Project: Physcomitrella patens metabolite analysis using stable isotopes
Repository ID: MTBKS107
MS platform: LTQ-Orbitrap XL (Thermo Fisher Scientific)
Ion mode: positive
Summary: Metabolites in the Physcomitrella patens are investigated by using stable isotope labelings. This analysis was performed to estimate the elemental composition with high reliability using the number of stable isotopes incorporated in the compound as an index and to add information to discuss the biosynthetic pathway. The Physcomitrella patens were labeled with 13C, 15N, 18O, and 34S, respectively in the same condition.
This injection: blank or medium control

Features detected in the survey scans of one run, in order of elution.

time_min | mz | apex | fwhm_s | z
0.26 | 832.241 | 3.8e3 | 53 | -
0.26 | 158.006 | 3.6e3 | 59 | -
0.34 | 112.018 | 1.1e4 | 23 | -
0.38 | 578.157 | 3.7e3 | 20 | -
0.42 | 425.222 | 6.4e3 | 15 | -
0.42 | 172.018 | 5.9e3 | 23 | -
0.42 | 100.076 | 5.2e3 | 15 | -
0.42 | 578.214 | 5.1e3 | 30 | -
0.42 | 578.144 | 4.7e3 | 13 | -
0.42 | 466.249 | 4.1e3 | 25 | -
0.42 | 234.018 | 3.5e3 | 13 | -
0.42 | 578.281 | 3.0e3 | 25 | -
0.55 | 112.018 | 1.0e4 | 43 | -
0.72 | 228.986 | 6.6e3 | 23 | -
0.76 | 196.085 | 3.3e3 | 54 | -
0.76 | 138.507 | 3.2e3 | 18 | -
0.76 | 200.984 | 3.0e3 | 102 | -
0.76 | 578.253 | 2.9e3 | 18 | -
0.81 | 110.522 | 1.2e4 | 23 | -
0.81 | 578.198 | 4.6e3 | 20 | -
0.89 | 425.222 | 3.1e3 | 81 | -
0.93 | 578.346 | 3.7e3 | 38 | -
0.98 | 282.021 | 1.0e4 | 404 | -
0.98 | 338.254 | 3.4e3 | 74 | -
0.98 | 279.126 | 3.1e3 | 53 | -
0.98 | 158.955 | 3.1e3 | 28 | -
0.98 | 170.469 | 3.1e3 | 31 | -
1.02 | 578.136 | 3.4e3 | 28 | -
1.10 | 158.967 | 3.9e3 | 76 | -
1.10 | 186.963 | 3.7e3 | 30 | -
1.10 | 419.316 | 3.2e3 | 115 | -
1.19 | 234.959 | 4.5e3 | 41 | -
1.19 | 182.982 | 3.5e3 | 28 | -
1.23 | 141.957 | 3.9e3 | 20 | -
1.27 | 578.065 | 3.7e3 | 59 | -
1.27 | 218.994 | 3.1e3 | 84 | -
1.27 | 300.217 | 3.0e3 | 217 | -
1.27 | 235.153 | 3.0e3 | 127 | -
1.27 | 179.061 | 2.9e3 | 28 | -
1.40 | 578.128 | 4.0e3 | 20 | -
1.49 | 234.959 | 3.9e3 | 13 | -
1.49 | 192.976 | 3.3e3 | 121 | -
1.53 | 110.522 | 7.9e3 | 20 | -
1.53 | 228.986 | 6.4e3 | 41 | -
1.53 | 554.176 | 3.4e3 | 210 | -
1.57 | 201.999 | 3.2e3 | 41 | -
1.61 | 186.959 | 7.9e3 | 46 | -
1.61 | 186.953 | 7.9e3 | 10 | -
1.61 | 182.982 | 6.9e3 | 28 | -
1.61 | 158.965 | 6.1e3 | 15 | -
1.61 | 186.961 | 6.1e3 | 13 | -
1.61 | 182.989 | 5.8e3 | 56 | -
1.61 | 195.091 | 3.5e3 | 74 | -
1.61 | 578.204 | 3.5e3 | 59 | -
1.70 | 234.959 | 4.1e3 | 10 | -
1.70 | 297.083 | 3.9e3 | 131 | -
1.74 | 578.092 | 3.8e3 | 18 | -
1.74 | 334.332 | 3.4e3 | 197 | -
1.74 | 364.342 | 3.1e3 | 59 | -
1.78 | 141.952 | 3.4e3 | 25 | -
1.83 | 578.165 | 4.2e3 | 25 | -
1.83 | 234.959 | 3.7e3 | 23 | -
1.91 | 234.947 | 8.4e3 | 105 | -
1.91 | 158.006 | 3.9e3 | 56 | -
1.95 | 217.986 | 3.1e3 | 158 | -
1.99 | 249.970 | 3.4e3 | 97 | -
1.99 | 141.952 | 3.0e3 | 46 | -
1.99 | 232.976 | 3.0e3 | 20 | -
2.08 | 119.082 | 8.0e3 | 43 | -
2.08 | 201.999 | 3.1e3 | 98 | -
2.08 | 198.392 | 3.1e3 | 26 | -
2.08 | 321.894 | 2.9e3 | 18 | -
2.12 | 216.159 | 6.8e3 | 217 | -
2.12 | 578.283 | 3.1e3 | 33 | -
2.25 | 198.394 | 4.2e3 | 21 | -
2.25 | 578.335 | 3.1e3 | 18 | -
2.29 | 186.960 | 3.5e3 | 31 | -
2.34 | 182.981 | 4.1e3 | 51 | -
2.34 | 234.959 | 3.5e3 | 106 | -
2.38 | 832.241 | 3.6e3 | 134 | -
2.38 | 578.069 | 3.4e3 | 18 | -
2.51 | 272.222 | 3.1e3 | 221 | -
2.64 | 179.064 | 6.2e3 | 81 | -
2.64 | 251.986 | 3.4e3 | 276 | -
2.68 | 200.972 | 1.4e4 | 140 | -
2.68 | 260.222 | 3.1e3 | 299 | -
2.72 | 232.154 | 1.1e4 | 531 | -
2.77 | 288.217 | 2.9e3 | 258 | -
2.81 | 578.636 | 4.9e3 | 13 | -
2.81 | 308.900 | 3.3e3 | 126 | -
2.81 | 182.029 | 3.3e3 | 67 | -
2.85 | 185.023 | 6.0e3 | 49 | -
2.94 | 198.396 | 4.8e3 | 46 | -
2.94 | 228.986 | 4.0e3 | 62 | -
2.94 | 232.975 | 3.3e3 | 28 | -
2.98 | 578.521 | 2.9e3 | 21 | -
3.02 | 434.170 | 6.9e3 | 191 | 1
3.02 | 443.215 | 3.3e3 | 46 | -
3.02 | 578.448 | 3.2e3 | 21 | -
3.02 | 278.233 | 3.0e3 | 266 | -
